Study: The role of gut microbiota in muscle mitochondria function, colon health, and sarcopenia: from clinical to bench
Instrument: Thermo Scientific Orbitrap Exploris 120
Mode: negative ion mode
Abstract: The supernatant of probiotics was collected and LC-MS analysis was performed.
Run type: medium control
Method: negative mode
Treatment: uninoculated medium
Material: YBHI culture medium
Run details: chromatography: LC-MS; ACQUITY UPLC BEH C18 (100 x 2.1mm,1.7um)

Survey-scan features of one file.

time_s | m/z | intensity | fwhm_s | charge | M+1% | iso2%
242 | 610.2 | 6.8e5 | 4 | - | - | -
242 | 667.3 | 5.3e5 | 4 | 1 | 24 | -
242 | 258.0 | 4.5e5 | 3 | - | - | -
242 | 485.2 | 4.5e5 | 7 | - | - | -
242 | 394.2 | 4.2e5 | 4 | - | - | -
242 | 667.8 | 3.8e5 | 3 | - | - | -
242 | 716.3 | 2.8e5 | 2 | - | - | -
242 | 673.3 | 2.6e5 | 3 | - | - | -
242 | 661.3 | 2.5e5 | 4 | - | - | -
242 | 486.2 | 2.5e5 | 12 | - | - | -
242 | 550.2 | 2.5e5 | 3 | - | - | -
242 | 104.0 | 2.4e5 | 15 | - | - | -
242 | 649.3 | 2.1e5 | 3 | - | - | -
242 | 774.3 | 1.8e5 | 4 | - | - | -
242 | 799.4 | 1.6e5 | 5 | - | - | -
242 | 260.1 | 3.0e6 | 3 | - | - | -
242 | 308.1 | 1.1e6 | 5 | - | - | -
242 | 202.0 | 7.5e5 | 3 | - | - | -
242 | 356.1 | 3.1e5 | 4 | - | - | -
242 | 617.3 | 3.0e5 | 4 | 1 | 60 | -
242 | 343.1 | 2.8e5 | 5 | - | - | -
242 | 789.4 | 2.1e5 | 5 | - | - | -
242 | 425.0 | 1.6e5 | 4 | - | - | -
242 | 706.8 | 1.6e5 | 7 | - | - | -
242 | 681.3 | 1.6e5 | 7 | - | - | -
242 | 394.7 | 1.5e5 | 4 | - | - | -
243 | 244.1 | 2.8e6 | 4 | - | - | -
243 | 557.2 | 2.3e6 | 3 | - | - | -
243 | 580.8 | 1.1e6 | 5 | - | - | -
243 | 357.1 | 9.4e5 | 3 | - | - | -
243 | 602.2 | 6.5e5 | 3 | 1 | 33 | -
243 | 471.2 | 5.9e5 | 5 | - | - | -
243 | 171.0 | 5.5e5 | 4 | - | - | -
243 | 314.0 | 5.3e5 | 3 | - | - | -
243 | 585.3 | 3.9e5 | 3 | - | - | -
243 | 273.1 | 3.8e5 | 5 | - | - | -
243 | 825.4 | 3.5e5 | 3 | 1 | 38 | -
243 | 606.3 | 3.2e5 | 5 | - | - | -
243 | 455.0 | 2.6e5 | 2 | - | - | -
243 | 542.2 | 2.4e5 | 6 | - | - | -
243 | 412.7 | 2.4e5 | 4 | - | - | -
243 | 326.0 | 1.9e5 | 3 | - | - | -
243 | 316.1 | 1.7e5 | 6 | - | - | -
244 | 574.8 | 2.1e6 | 4 | - | - | -
244 | 607.2 | 1.1e6 | 3 | 1 | 28 | -
244 | 583.2 | 1.1e6 | 5 | - | - | -
244 | 229.1 | 1.0e6 | 3 | - | - | -
244 | 242.1 | 7.9e5 | 5 | - | - | -
244 | 359.2 | 7.6e5 | 4 | - | - | -
244 | 303.1 | 6.3e5 | 4 | - | - | -
244 | 1149.6 | 5.8e5 | 4 | 1 | 88 | 27
244 | 411.1 | 5.3e5 | 3 | - | - | -
244 | 412.2 | 5.0e5 | 3 | - | - | -
244 | 561.8 | 3.3e5 | 3 | - | - | -
244 | 186.0 | 2.6e5 | 4 | 1 | 23 | -
244 | 701.3 | 2.5e5 | 3 | - | - | -
244 | 449.6 | 1.6e5 | 3 | - | - | -
244 | 747.3 | 1.5e5 | 3 | - | - | -
244 | 744.3 | 1.4e5 | 3 | - | - | -
244 | 470.2 | 8.8e5 | 3 | - | - | -
244 | 358.1 | 8.6e5 | 5 | - | - | -
244 | 360.1 | 8.1e5 | 3 | - | - | -
244 | 469.1 | 7.7e5 | 3 | - | - | -
244 | 685.3 | 7.5e5 | 4 | 1 | 34 | 17
244 | 657.3 | 6.9e5 | 4 | - | - | -
244 | 225.1 | 5.5e5 | 4 | - | - | -
244 | 284.1 | 5.0e5 | 3 | - | - | -
244 | 452.1 | 3.9e5 | 5 | - | - | -
244 | 941.5 | 3.7e5 | 3 | - | - | -
244 | 714.3 | 3.7e5 | 5 | - | - | -
244 | 184.1 | 3.4e5 | 4 | - | - | -
244 | 556.2 | 3.3e5 | 5 | - | - | -
244 | 715.3 | 3.3e5 | 4 | - | - | -
244 | 509.2 | 3.0e5 | 3 | - | - | -
244 | 562.3 | 2.0e5 | 3 | - | - | -
244 | 434.2 | 1.9e5 | 5 | - | - | -
244 | 600.2 | 1.6e5 | 11 | - | - | -
245 | 461.2 | 2.2e6 | 3 | - | - | -
245 | 445.2 | 1.2e6 | 6 | - | - | -
245 | 698.3 | 8.4e5 | 3 | 1 | 36 | -
245 | 379.1 | 4.5e5 | 3 | - | - | -
245 | 365.2 | 4.5e5 | 3 | - | - | -
245 | 392.1 | 4.3e5 | 3 | - | - | -
245 | 538.2 | 4.2e5 | 4 | - | - | -
245 | 731.3 | 3.9e5 | 3 | 1 | 33 | -
245 | 470.7 | 3.6e5 | 4 | - | - | -
245 | 438.1 | 3.3e5 | 4 | - | - | -
245 | 145.1 | 3.1e5 | 3 | - | - | -
245 | 230.1 | 2.8e5 | 3 | - | - | -
245 | 289.1 | 2.7e5 | 3 | - | - | -
245 | 538.7 | 2.6e5 | 3 | - | - | -
245 | 633.3 | 2.5e5 | 3 | - | - | -
245 | 411.2 | 2.2e5 | 4 | - | - | -
245 | 441.1 | 1.5e5 | 5 | - | - | -
246 | 317.1 | 1.4e6 | 5 | - | - | -
246 | 246.1 | 1.3e6 | 3 | - | - | -
246 | 609.3 | 1.1e6 | 3 | - | - | -
246 | 490.2 | 7.3e5 | 3 | - | - | -
246 | 188.0 | 5.0e5 | 3 | - | - | -
246 | 711.4 | 4.7e5 | 3 | - | - | -
